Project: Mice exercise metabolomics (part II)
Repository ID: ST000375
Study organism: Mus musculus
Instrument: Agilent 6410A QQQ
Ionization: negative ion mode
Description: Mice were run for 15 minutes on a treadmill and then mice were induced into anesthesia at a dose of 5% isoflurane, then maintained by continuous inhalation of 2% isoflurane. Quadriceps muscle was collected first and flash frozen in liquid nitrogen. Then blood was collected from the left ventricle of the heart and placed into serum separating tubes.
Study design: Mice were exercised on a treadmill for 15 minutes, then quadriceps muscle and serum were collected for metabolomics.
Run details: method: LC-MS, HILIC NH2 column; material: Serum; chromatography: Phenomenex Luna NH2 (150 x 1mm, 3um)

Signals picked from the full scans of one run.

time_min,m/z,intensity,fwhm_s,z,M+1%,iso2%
8.11,235.005,8.1e2,14,-,-,-
8.11,213.188,7.2e2,6,-,-,-
8.12,180.993,1.4e3,22,-,-,-
8.12,286.105,1.1e3,33,-,-,-
8.12,257.051,8.7e2,12,-,-,-
8.12,235.181,7.9e2,39,-,-,-
8.17,258.923,1.7e3,55,-,-,-
8.17,253.221,8.4e2,32,-,-,-
8.19,194.939,1.2e3,10,-,-,-
8.21,173.959,9.6e2,51,-,-,-
8.22,276.052,6.9e2,13,-,-,-
8.24,134.974,9.1e2,41,-,-,-
8.24,329.093,7.2e2,12,-,-,-
8.26,195.813,1.4e3,97,-,-,-
8.26,232.924,1.2e3,61,-,-,-
8.26,275.111,7.2e2,6,-,-,-
8.26,288.074,7.1e2,14,-,-,-
8.27,330.979,1.1e3,29,-,-,-
8.27,150.888,7.6e2,66,-,-,-
8.29,254.959,9.5e2,15,-,-,-
8.29,494.970,9.1e2,58,-,-,-
8.31,177.042,1.6e3,39,-,-,-
8.31,261.133,1.0e3,17,-,-,-
8.31,161.844,8.8e2,82,-,-,-
8.32,233.044,1.4e3,13,-,-,-
8.34,227.203,1.7e3,104,1,26,-
8.34,211.064,1.0e3,5,-,-,-
8.36,250.041,9.5e2,22,-,-,-
8.37,199.170,1.0e3,8,-,-,-
8.37,198.960,7.8e2,13,-,-,-
8.39,194.937,1.1e3,7,-,-,-
8.39,257.047,1.0e3,10,-,-,-
8.42,210.937,1.1e3,7,-,-,-
8.42,394.978,8.8e2,74,-,-,-
8.44,430.973,7.6e2,23,-,-,-
8.46,253.223,7.9e2,8,-,-,-
8.46,234.011,7.6e2,11,-,-,-
8.47,126.909,9.6e2,5,-,-,-
8.47,211.069,8.8e2,8,-,-,-
8.47,329.094,8.8e2,17,-,-,-
